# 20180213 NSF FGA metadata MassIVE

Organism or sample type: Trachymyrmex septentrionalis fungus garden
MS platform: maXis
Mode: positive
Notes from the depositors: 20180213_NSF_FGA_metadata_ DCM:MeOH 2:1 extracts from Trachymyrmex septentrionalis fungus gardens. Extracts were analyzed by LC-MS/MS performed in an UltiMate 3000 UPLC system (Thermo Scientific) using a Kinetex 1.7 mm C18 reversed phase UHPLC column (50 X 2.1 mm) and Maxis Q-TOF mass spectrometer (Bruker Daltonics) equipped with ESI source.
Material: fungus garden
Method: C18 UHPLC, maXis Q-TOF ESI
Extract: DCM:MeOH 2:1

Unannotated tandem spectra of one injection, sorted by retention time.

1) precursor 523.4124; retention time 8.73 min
133.0880/8; 149.0969/14; 150.0999/7; 190.1227/14; 191.1064/42; 219.0989/7; 233.1410/8; 250.1435/91; 251.1421/23; 278.1398/12; 279.1432/13; 296.1522/18; 297.1527/19; 408.2748/12; 505.3927/21; 520.3958/36; 521.3991/31; 523.4093/100

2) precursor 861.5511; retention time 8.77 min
163.1129/16; 264.2698/17; 267.1217/11; 415.1748/98; 416.1777/27; 471.2370/100; 472.2402/25; 527.3015/77; 528.3040/33; 563.2238/16; 564.2269/12; 581.2424/13; 619.2841/15; 675.3553/15; 731.4153/17; 732.4219/12; 859.5513/10; 861.5499/15

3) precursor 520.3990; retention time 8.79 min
97.1257/6; 147.0814/6; 149.0974/9; 153.0728/6; 188.1114/7; 191.1085/44; 192.1152/14; 209.1182/27; 250.1475/100; 251.1515/22; 278.1471/20; 284.2925/7; 296.1527/12; 366.3772/12; 408.2773/14; 409.2708/7; 455.3415/6; 520.3956/25

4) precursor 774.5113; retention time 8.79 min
175.1369/5; 184.0744/5; 260.1603/5; 284.2953/4; 288.1630/7; 334.1650/9; 366.3734/73; 367.3763/11; 389.2373/5; 409.3458/5; 415.2247/6; 602.3585/11; 712.4626/11; 714.4897/19; 715.4882/7; 716.4816/5; 772.4960/10; 774.5019/100

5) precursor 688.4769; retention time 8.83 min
244.1335/5; 250.2567/4; 262.1433/4; 290.1347/5; 308.1553/11; 309.1549/3; 460.2665/4; 516.3303/8; 517.3292/5; 572.4030/3; 574.3380/4; 576.3495/7; 577.3522/5; 628.4521/18; 629.4609/11; 686.4606/18; 686.5402/3; 688.4752/100

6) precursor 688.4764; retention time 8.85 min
97.0925/4; 166.1321/4; 262.1702/5; 290.1360/6; 295.2052/7; 307.1127/5; 308.1653/7; 337.1744/5; 340.2160/7; 516.3386/7; 517.3267/5; 521.3732/5; 549.4861/4; 576.3433/6; 628.4666/25; 629.4677/7; 686.4577/13; 688.4854/100

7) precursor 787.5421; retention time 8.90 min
95.0906/10; 184.0738/100; 260.1632/6; 306.2122/7; 311.1162/6; 312.3019/6; 323.1823/7; 362.2228/12; 367.3695/6; 423.3543/6; 675.4135/7; 705.5410/9; 727.5200/26; 728.5197/7; 728.5530/8; 785.4894/7; 786.0275/9; 787.5383/65

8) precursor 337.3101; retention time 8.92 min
102.0922/13; 105.0680/5; 111.0797/7; 111.1158/4; 130.1217/3; 135.1174/5; 153.1295/3; 156.1512/4; 179.1713/3; 183.1941/4; 219.2160/5; 222.2217/3; 224.1269/12; 256.2625/100; 257.2658/9; 263.2333/3; 270.2823/5; 284.2966/5

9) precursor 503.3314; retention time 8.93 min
123.1251/13; 125.0383/11; 152.0992/12; 154.1299/12; 167.9959/13; 185.1261/11; 209.1850/12; 250.9953/19; 251.0399/100; 252.0469/18; 281.0455/10; 283.8000/14; 301.1852/10; 311.2884/14; 342.2725/11; 343.1685/14; 377.1579/11; 501.4354/11

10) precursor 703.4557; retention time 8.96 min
137.1359/5; 173.0784/4; 234.1111/5; 250.1577/4; 333.1508/4; 338.3351/4; 355.0637/6; 366.3764/6; 367.3752/4; 387.2887/4; 445.2674/6; 543.2535/5; 646.4067/5; 646.4581/6; 671.4360/12; 672.4476/5; 701.5065/9; 703.4525/100

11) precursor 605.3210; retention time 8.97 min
98.9866/5; 113.0613/3; 128.9233/20; 130.9402/7; 149.1304/4; 170.9441/4; 170.9713/100; 172.9673/5; 177.0886/4; 181.0459/66; 182.0490/13; 194.9307/4; 213.0192/20; 214.0130/5; 297.1089/4; 416.2432/3; 602.4580/4; 603.4301/7

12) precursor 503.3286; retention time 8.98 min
121.0985/7; 167.9926/10; 175.1155/9; 183.0632/8; 248.2001/10; 251.0443/100; 269.0515/9; 269.1625/8; 277.1597/7; 321.2174/8; 334.1494/12; 377.1805/12; 392.3904/7; 402.2146/9; 415.3862/8; 482.4259/7; 501.2981/8; 501.4129/7

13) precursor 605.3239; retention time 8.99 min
130.9350/9; 136.1194/6; 170.9702/100; 172.9677/6; 175.1424/7; 177.0972/7; 181.0446/58; 182.0478/11; 194.9273/15; 213.0051/8; 213.0221/12; 214.0128/9; 321.2012/9; 340.0832/10; 396.1439/9; 398.1335/7; 603.4360/16; 603.4857/9

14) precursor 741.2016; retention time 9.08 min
149.0452/31; 169.0580/18; 221.0825/30; 225.0426/31; 239.0995/55; 240.0967/21; 262.2567/24; 281.0530/100; 285.0179/19; 299.0617/43; 341.0249/81; 342.0268/19; 344.9785/29; 355.0780/18; 359.0267/74; 360.0242/36; 415.0378/39; 429.0986/34

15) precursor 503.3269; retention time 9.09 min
108.0152/8; 128.1053/8; 131.0858/9; 147.0818/9; 167.9984/15; 192.0897/8; 220.1128/44; 226.1615/8; 251.0473/100; 273.1328/9; 338.2524/8; 345.1561/8; 377.1880/22; 379.1956/8; 399.2317/10; 429.3899/8; 447.3453/8; 501.4236/15

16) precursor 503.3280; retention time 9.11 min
129.0650/6; 147.1131/6; 148.0923/8; 220.1123/17; 248.2328/6; 251.0453/100; 252.0464/11; 261.0640/8; 353.1842/8; 377.1616/8; 377.1922/16; 377.3632/9; 412.2732/6; 434.2606/9; 458.3309/18; 460.3516/6; 501.4173/11; 503.3219/14

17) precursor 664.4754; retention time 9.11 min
234.1454/7; 258.2212/6; 260.1290/8; 278.1372/9; 303.2261/12; 336.2099/6; 380.2011/12; 440.2256/17; 492.3261/7; 492.3595/6; 521.4553/15; 552.2863/5; 552.3482/30; 553.3558/6; 558.2828/5; 583.2793/5; 662.3465/8; 664.4757/100

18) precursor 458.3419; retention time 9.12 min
97.0987/4; 112.0838/7; 121.0182/5; 143.0896/4; 153.0131/5; 169.9919/4; 171.0136/5; 177.0761/4; 191.1305/6; 204.1064/4; 220.1126/100; 221.1133/13; 223.1636/4; 292.2039/4; 296.1337/4; 362.3443/4; 456.5604/3; 458.3417/10

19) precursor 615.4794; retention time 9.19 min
141.0543/4; 169.0509/7; 177.0898/100; 178.0882/7; 191.1093/4; 193.1200/50; 195.0675/7; 197.0799/12; 209.1534/7; 223.0570/5; 224.0584/5; 241.0678/10; 309.2061/22; 337.2388/22; 338.2386/7; 469.3476/13; 470.3470/7; 497.3775/4

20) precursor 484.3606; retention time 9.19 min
121.1054/26; 129.0683/34; 137.0440/56; 143.0853/39; 181.0963/21; 189.0901/27; 198.1914/16; 199.1198/15; 204.1859/16; 207.1172/78; 208.1213/17; 220.0869/24; 220.1150/100; 246.1037/14; 315.0002/15; 407.4270/15; 442.3746/18; 484.3609/29

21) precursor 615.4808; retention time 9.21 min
151.0754/6; 169.0510/14; 169.0876/7; 177.0535/4; 177.0891/100; 179.0356/7; 193.1201/44; 195.0700/6; 197.0708/5; 221.0409/6; 223.0618/6; 241.0729/17; 242.0743/5; 265.1838/6; 297.1324/4; 309.1997/16; 337.2343/23; 469.3498/9

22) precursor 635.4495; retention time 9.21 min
109.1025/10; 128.1131/5; 162.0696/6; 173.1377/18; 197.0817/11; 198.0841/6; 237.1161/5; 285.0164/8; 409.1781/5; 410.1809/5; 501.2610/100; 502.2625/25; 521.3184/8; 522.3099/13; 523.3198/24; 524.3250/8; 633.4355/25; 635.4528/70

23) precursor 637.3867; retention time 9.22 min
161.1299/7; 197.0812/13; 199.0435/5; 334.2015/9; 409.1886/6; 501.2678/75; 502.2642/31; 502.3287/6; 503.2830/6; 523.2742/5; 523.3197/16; 524.3121/6; 579.3909/7; 603.5122/5; 634.4338/5; 634.4753/7; 635.4456/100; 637.3878/41

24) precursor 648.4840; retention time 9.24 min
188.1067/21; 190.1243/48; 197.0870/15; 226.1228/17; 245.1218/23; 276.1737/16; 286.1457/100; 304.1556/48; 322.1645/26; 332.1914/14; 350.1628/27; 351.1730/18; 360.2163/24; 378.2305/70; 379.2322/20; 406.2206/18; 434.2876/19; 490.3535/12

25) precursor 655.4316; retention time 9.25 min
124.0971/2; 133.1007/2; 149.1373/2; 150.0597/2; 167.0347/2; 195.0652/3; 221.0471/4; 242.0527/2; 249.1772/2; 257.1018/3; 269.1373/2; 271.0953/2; 293.1863/3; 409.2460/2; 477.3077/4; 598.1763/2; 599.3674/2; 655.4324/100

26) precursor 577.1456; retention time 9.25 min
159.1125/4; 165.9811/9; 167.9924/9; 173.1328/6; 187.1107/57; 188.1132/15; 201.1221/4; 201.1697/10; 215.1753/9; 229.1548/8; 243.1705/38; 244.1806/8; 261.1315/8; 354.0945/23; 382.1627/5; 410.1577/100; 411.1574/27; 412.1509/12

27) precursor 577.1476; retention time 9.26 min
159.1145/5; 167.9945/5; 173.0958/4; 173.1345/13; 187.1118/65; 188.1093/6; 201.1664/16; 215.1762/12; 229.1551/7; 243.1659/23; 261.1252/11; 354.0958/25; 382.1585/7; 410.0879/8; 410.1527/100; 411.1524/29; 412.1332/13; 577.1479/27

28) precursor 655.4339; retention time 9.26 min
97.0616/7; 125.0866/7; 137.0680/7; 137.1315/5; 149.0547/7; 191.0630/5; 193.0868/16; 202.1297/5; 221.0826/5; 239.0577/7; 280.1241/5; 293.1880/26; 294.1875/6; 513.2733/5; 515.3947/5; 584.4028/5; 653.4617/10; 655.4327/100

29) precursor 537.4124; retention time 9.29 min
122.0903/2; 145.1007/2; 161.1662/2; 165.1650/2; 185.0800/2; 187.1531/2; 276.2724/3; 280.8735/2; 282.2792/12; 318.7965/3; 341.3072/3; 348.2496/3; 354.8100/3; 363.7941/8; 439.2756/3; 477.4016/3; 532.1569/3; 537.4114/100

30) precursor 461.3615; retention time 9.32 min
95.0872/25; 109.1006/11; 164.0490/11; 167.9950/13; 178.1219/8; 181.1295/10; 212.2575/8; 219.1564/9; 247.1659/11; 247.2027/10; 257.2848/9; 267.2278/12; 299.0494/8; 389.2278/8; 394.4034/12; 459.4096/15; 459.4568/10; 461.3616/100

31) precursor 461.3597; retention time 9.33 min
117.0647/78; 137.1327/77; 148.0772/64; 149.0445/79; 180.1221/98; 181.1218/100; 193.1952/64; 196.1382/81; 207.1382/100; 224.1272/64; 224.1664/63; 261.0248/66; 294.2554/65; 382.3228/67; 394.4067/99; 419.2477/80; 458.3830/67; 459.4126/62

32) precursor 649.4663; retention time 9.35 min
167.0670/7; 211.0600/7; 213.0773/17; 215.0463/19; 248.1259/13; 294.1312/16; 304.1573/12; 332.2315/6; 378.2292/6; 378.3034/5; 436.3262/6; 477.3206/9; 535.3102/9; 537.3346/21; 538.3363/7; 589.4416/9; 647.4426/38; 649.4613/100

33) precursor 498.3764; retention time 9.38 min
129.0705/44; 130.0612/4; 135.0228/3; 135.1070/4; 137.0410/87; 138.0461/16; 153.0355/3; 154.0395/6; 163.0543/9; 171.0127/4; 207.1156/100; 208.1231/18; 219.2062/4; 223.1095/3; 241.1031/28; 242.1201/3; 243.0966/3; 289.2277/3

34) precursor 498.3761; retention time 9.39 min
105.0339/9; 113.1363/3; 129.0708/49; 129.1033/4; 130.0777/6; 135.0261/8; 137.0422/64; 138.0446/8; 139.0453/5; 148.1155/4; 153.1260/4; 163.0606/10; 207.1178/100; 208.1223/11; 212.1987/5; 223.1123/9; 239.0886/6; 241.1038/15

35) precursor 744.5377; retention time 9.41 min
244.1390/4; 262.1400/6; 288.1259/4; 290.1387/7; 305.1686/6; 306.1310/4; 308.1506/18; 317.2213/5; 572.3904/13; 573.4063/7; 630.4105/6; 632.4166/8; 633.4194/5; 684.5238/12; 685.5206/7; 686.5336/4; 742.5231/15; 744.5354/100

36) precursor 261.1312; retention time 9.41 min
134.0991/18; 150.0769/15; 159.0434/14; 161.0959/10; 171.0051/17; 184.1007/9; 192.8748/16; 202.8671/11; 207.1113/18; 218.0722/14; 218.8598/8; 242.1954/15; 261.1282/100

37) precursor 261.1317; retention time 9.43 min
109.1065/9; 112.1135/5; 117.0090/4; 135.0650/10; 168.9809/6; 188.0681/7; 191.1241/6; 220.8657/5; 261.1297/100

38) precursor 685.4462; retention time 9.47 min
97.1048/14; 120.9677/13; 205.1652/14; 209.1500/13; 227.0526/14; 262.1328/16; 265.2530/19; 285.1953/14; 512.3462/14; 516.3656/14; 547.4811/21; 558.3073/13; 604.2442/14; 653.4385/18; 666.6381/18; 682.4676/18; 682.7827/21; 685.4478/100

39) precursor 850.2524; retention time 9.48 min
167.0555/14; 217.1063/29; 223.0642/21; 224.0658/11; 281.0511/13; 285.0089/29; 299.0682/16; 300.0598/15; 341.0217/22; 342.0240/11; 355.0725/100; 356.0717/43; 357.0672/26; 359.0236/32; 360.0252/15; 371.1000/34; 429.0858/20; 787.5325/11

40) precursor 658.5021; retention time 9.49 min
175.1494/3; 302.1052/2; 320.1083/2; 370.2349/3; 416.2550/3; 432.2334/11; 433.2308/3; 434.2465/5; 435.2572/3; 544.3641/16; 545.3655/10; 546.3763/26; 547.3768/6; 591.4769/3; 655.5271/3; 656.4011/2; 656.4861/47; 658.5060/100

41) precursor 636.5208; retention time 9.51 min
107.0849/10; 150.0906/11; 163.1071/16; 164.1153/14; 190.1207/32; 192.1372/51; 218.1210/18; 220.0979/10; 236.1234/35; 237.1260/9; 262.1086/23; 263.1211/13; 264.1260/100; 265.1342/13; 280.1163/11; 327.0803/19; 453.2340/18; 579.3628/21

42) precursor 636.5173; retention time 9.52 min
107.0773/8; 150.0928/11; 163.1119/10; 165.1266/5; 190.1225/27; 192.1382/28; 209.1319/6; 218.1213/17; 236.1272/27; 262.1064/9; 264.1227/100; 265.1258/17; 266.1254/7; 282.1360/6; 327.0742/18; 453.2176/21; 579.3594/12; 580.3679/7

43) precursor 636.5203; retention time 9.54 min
150.0908/10; 163.1109/17; 165.1296/14; 190.1243/27; 191.1273/9; 192.1373/48; 218.1167/21; 219.1229/17; 236.1311/30; 264.1246/100; 265.1315/16; 282.1408/10; 327.0780/39; 328.0809/11; 453.2194/27; 454.2276/15; 579.3589/41; 580.3571/10

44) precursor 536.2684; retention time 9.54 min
95.0811/7; 105.0511/7; 109.1058/7; 169.0717/7; 183.1206/10; 194.1206/7; 197.1341/9; 220.1628/8; 221.1406/10; 225.1328/10; 262.2263/6; 295.2080/100; 296.2142/21; 313.2203/18; 369.2799/34; 370.3191/7; 408.7833/7; 453.7921/8

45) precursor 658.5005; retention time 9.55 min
163.0341/3; 167.1476/3; 195.0589/3; 220.0396/3; 228.1022/5; 416.2230/3; 432.2290/3; 434.2447/6; 435.2558/5; 544.3335/3; 544.3671/4; 545.3679/3; 546.3815/31; 547.3749/17; 549.3392/5; 655.4843/6; 656.4984/4; 658.5061/100

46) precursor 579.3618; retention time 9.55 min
119.0840/6; 121.1056/8; 142.0863/7; 148.0794/8; 148.1173/7; 189.1699/11; 253.1812/8; 327.0188/7; 327.0780/100; 328.0587/7; 354.3116/8; 453.2216/46; 454.2130/8; 464.3404/8; 519.3959/7; 575.5157/7; 577.4542/10; 579.3643/28

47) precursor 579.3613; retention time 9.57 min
98.9872/16; 127.1087/17; 137.1340/14; 138.1362/17; 149.1243/21; 203.1824/15; 214.1163/15; 236.1400/16; 251.0516/16; 301.0027/16; 327.0316/16; 327.0820/100; 328.0742/19; 406.3166/17; 453.2111/37; 454.2295/23; 577.3739/15; 577.4436/43

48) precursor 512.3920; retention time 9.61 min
128.0632/15; 129.0729/38; 129.0958/19; 137.0204/16; 137.0436/25; 207.1165/100; 223.1162/13; 223.1436/16; 237.2399/23; 238.0842/15; 241.1015/21; 254.2399/17; 258.1171/17; 268.2734/16; 297.1979/15; 371.1664/16; 408.7913/13; 510.2659/20

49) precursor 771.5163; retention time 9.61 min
135.0765/12; 136.1235/11; 149.0572/11; 151.1525/12; 159.1105/11; 165.1146/11; 177.1707/13; 184.0728/15; 185.0749/12; 219.0071/15; 219.1739/12; 265.1656/10; 277.1497/11; 313.2115/11; 314.0647/11; 585.2232/10; 739.4889/12; 771.5196/100

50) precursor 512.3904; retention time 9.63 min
105.0354/8; 129.0715/11; 135.0307/8; 135.1097/8; 137.0422/29; 153.1291/8; 205.1207/10; 207.1179/100; 241.0991/14; 253.2376/8; 261.1274/6; 298.8619/8; 364.3246/8; 381.7906/6; 414.3752/10; 469.3897/14; 492.3867/8; 494.5161/9

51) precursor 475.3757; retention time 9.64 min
105.0754/9; 109.0957/8; 113.0031/11; 121.0672/6; 147.1227/9; 158.1557/9; 163.1592/7; 168.0006/8; 168.9964/6; 184.1983/8; 220.9452/5; 222.8882/5; 237.2215/6; 305.2863/7; 344.8429/7; 354.3196/5; 429.0067/7; 475.3746/100

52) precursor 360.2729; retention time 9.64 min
117.0535/5; 150.0321/8; 174.0364/5; 198.9895/4; 217.0444/5; 225.1158/4; 230.1099/4; 233.1794/5; 253.1961/4; 287.1432/5; 360.2735/100

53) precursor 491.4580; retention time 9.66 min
95.0817/3; 152.1091/2; 157.1047/3; 181.1230/5; 221.1860/2; 252.9201/3; 256.1856/2; 281.2619/3; 284.2946/100; 284.3381/3; 285.2957/22; 318.7839/3; 334.8340/2; 360.2357/2; 366.3773/45; 367.3700/15; 368.3775/4; 460.3708/3

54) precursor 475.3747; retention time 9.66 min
148.1656/11; 153.0085/16; 158.1644/7; 167.9859/11; 172.0456/10; 217.8546/10; 220.2079/10; 224.1504/29; 267.0722/9; 306.2849/9; 309.2473/11; 363.1794/9; 385.8180/8; 396.4429/12; 399.1296/7; 458.4297/8; 473.3153/15; 475.3736/100

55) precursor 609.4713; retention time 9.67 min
117.9724/4; 189.0925/4; 214.1816/4; 219.1040/4; 228.0881/6; 275.0886/4; 310.3040/4; 327.3431/5; 383.3256/4; 421.3403/4; 435.3572/4; 443.2593/4; 458.3311/4; 554.4454/4; 606.5740/5; 607.3978/5; 607.6561/7; 609.4697/100

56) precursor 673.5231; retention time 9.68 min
175.1561/8; 177.0890/100; 177.1690/7; 178.0938/16; 192.1609/8; 193.1192/29; 215.0580/9; 265.1389/6; 265.1767/9; 281.1551/9; 337.2295/36; 338.2417/14; 425.3152/11; 426.3283/9; 441.2949/8; 497.3418/7; 497.3802/7; 575.4905/10

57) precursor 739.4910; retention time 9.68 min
96.0869/9; 123.1178/14; 135.0728/9; 147.1172/9; 233.2323/10; 335.2296/9; 360.0277/10; 373.2885/10; 455.1656/9; 471.0477/9; 511.2584/10; 567.3232/11; 623.4023/14; 643.2165/9; 679.4183/9; 701.4420/19; 737.4655/12; 739.4938/100

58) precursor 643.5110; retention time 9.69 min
135.1157/3; 177.0894/100; 178.0912/9; 179.0989/4; 193.1209/63; 194.1267/5; 219.2113/3; 287.2336/3; 337.2392/31; 338.2273/5; 354.2714/3; 497.3430/5; 497.3863/15; 498.3792/4; 499.3890/3; 504.2754/3; 641.4904/3; 641.5457/3

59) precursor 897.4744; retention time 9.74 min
107.0459/26; 163.1103/33; 205.1184/16; 219.1702/20; 220.1829/10; 288.1696/10; 415.1702/22; 514.2376/10; 563.2258/100; 564.2312/24; 619.2841/76; 620.3050/31; 621.3043/11; 675.3458/43; 676.3668/19; 677.3566/13; 731.2759/10; 823.3745/9

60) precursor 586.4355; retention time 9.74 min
98.1021/7; 282.1915/6; 306.1244/5; 362.1844/12; 363.1756/6; 413.9327/5; 418.2537/36; 474.2176/6; 474.3174/100; 474.4755/6; 475.3157/23; 475.3957/5; 476.0080/5; 530.3742/33; 531.3821/7; 531.4210/10; 558.0282/12; 586.4402/12

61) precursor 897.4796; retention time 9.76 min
107.0520/20; 163.1106/14; 197.0673/11; 219.1741/10; 415.1740/16; 415.2050/19; 563.2141/100; 564.2270/28; 565.2078/13; 619.2959/53; 620.2918/16; 620.3608/10; 675.2607/10; 675.3484/47; 675.4061/26; 676.3649/33; 677.3427/12; 711.2639/13

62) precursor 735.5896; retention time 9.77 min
147.0795/15; 163.1127/22; 233.1222/14; 279.1375/71; 381.2562/17; 391.2543/100; 392.2815/20; 409.2686/28; 410.3098/13; 494.4026/16; 521.3945/37; 522.3964/22; 539.3951/25; 539.4292/13; 573.2950/12; 651.5399/15; 732.4365/17; 733.4308/24

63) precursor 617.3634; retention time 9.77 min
106.0762/22; 111.1273/17; 185.1324/16; 203.1505/16; 219.1807/100; 220.1741/32; 303.1548/17; 312.3151/17; 319.0609/16; 319.1167/17; 333.1249/16; 335.1661/17; 338.1143/30; 351.1084/44; 351.1248/41; 540.0152/68; 571.2769/18; 589.3249/24

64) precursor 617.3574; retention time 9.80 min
111.1186/13; 163.1123/11; 186.1284/12; 219.1755/100; 219.2218/13; 220.1797/46; 259.1727/13; 289.1265/20; 301.0602/12; 333.1132/13; 349.1277/13; 351.1349/29; 540.0067/16; 540.0565/14; 570.5714/15; 615.3701/11; 615.4821/12; 615.5600/15

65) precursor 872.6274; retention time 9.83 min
95.0922/8; 189.0868/7; 197.0756/11; 198.0711/7; 256.0990/7; 261.1331/6; 323.1385/7; 354.3288/6; 362.1585/8; 370.2721/6; 380.1334/7; 402.1779/7; 648.3826/6; 812.5645/9; 813.6665/6; 870.5874/27; 870.9825/6; 872.6187/100

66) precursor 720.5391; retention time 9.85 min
133.1104/7; 251.1479/7; 278.1419/10; 324.1493/18; 384.1525/14; 436.2688/19; 452.2925/13; 453.3124/7; 496.2963/38; 497.2876/21; 548.3914/13; 549.3975/11; 608.3080/10; 608.4132/83; 609.4205/23; 609.4714/7; 610.4203/8; 720.5359/100

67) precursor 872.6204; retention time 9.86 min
109.0996/5; 147.1215/5; 166.0976/7; 215.1886/5; 219.1376/6; 222.0819/5; 290.1744/8; 352.1808/6; 362.1661/13; 378.2654/5; 524.2457/5; 588.3709/6; 760.3899/6; 812.5883/7; 813.5851/6; 869.5929/6; 870.6060/20; 872.6309/100

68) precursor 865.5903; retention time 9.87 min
179.0841/14; 276.1809/14; 311.1204/14; 325.1508/14; 329.1627/15; 362.1483/21; 412.3033/16; 459.1244/15; 577.5149/17; 629.3815/14; 657.5297/17; 697.4664/16; 751.1309/14; 765.5645/14; 833.5634/29; 861.5607/13; 863.5727/86; 865.5854/100

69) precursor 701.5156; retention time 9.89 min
95.0840/12; 109.1039/12; 121.1048/11; 147.1159/10; 151.0760/12; 153.0612/9; 181.0883/20; 191.1297/17; 192.0792/9; 197.0833/100; 205.0886/11; 235.0985/9; 238.1247/13; 252.1422/10; 263.1245/12; 287.1315/10; 289.1516/9; 699.9309/9

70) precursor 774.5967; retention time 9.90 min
121.1050/12; 203.1425/25; 204.1454/12; 219.1774/41; 273.1493/13; 359.0385/12; 401.2877/14; 421.1550/14; 472.3387/13; 511.3572/100; 512.3522/43; 555.4241/43; 556.4268/14; 557.4319/12; 689.4937/13; 771.5946/16; 772.5972/13; 774.5927/68

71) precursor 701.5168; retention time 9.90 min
101.0752/14; 101.0881/14; 147.1196/14; 151.1451/13; 177.1585/12; 183.0945/12; 187.1510/12; 191.1852/12; 197.0834/100; 215.1831/12; 231.0985/17; 237.1017/22; 246.1189/16; 255.2092/13; 263.1293/17; 264.1306/17; 409.3323/15; 699.4421/20

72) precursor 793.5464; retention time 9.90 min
133.0990/17; 135.1135/15; 197.0858/43; 197.1167/26; 241.1470/15; 285.1388/19; 303.1136/16; 367.2479/16; 512.2853/20; 543.0213/16; 617.5191/100; 618.5081/59; 619.5244/20; 789.6600/15; 790.5519/35; 790.5995/37; 791.5851/66; 793.5541/41

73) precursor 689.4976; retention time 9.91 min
153.0235/3; 201.1768/3; 295.1453/3; 316.3628/4; 364.0986/3; 465.2455/7; 466.2675/6; 521.3019/4; 525.3115/3; 577.3721/13; 578.3776/5; 579.4620/3; 632.5123/3; 686.4465/3; 686.5472/3; 687.4694/3; 687.5500/4; 689.5014/100

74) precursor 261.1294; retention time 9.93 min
117.9489/12; 119.0856/14; 123.1156/16; 147.0882/5; 154.9990/13; 177.1103/12; 180.1498/14; 184.1054/9; 192.8714/11; 197.8962/11; 198.0252/5; 210.8864/9; 220.8626/8; 233.0838/14; 238.8765/11; 261.1325/100
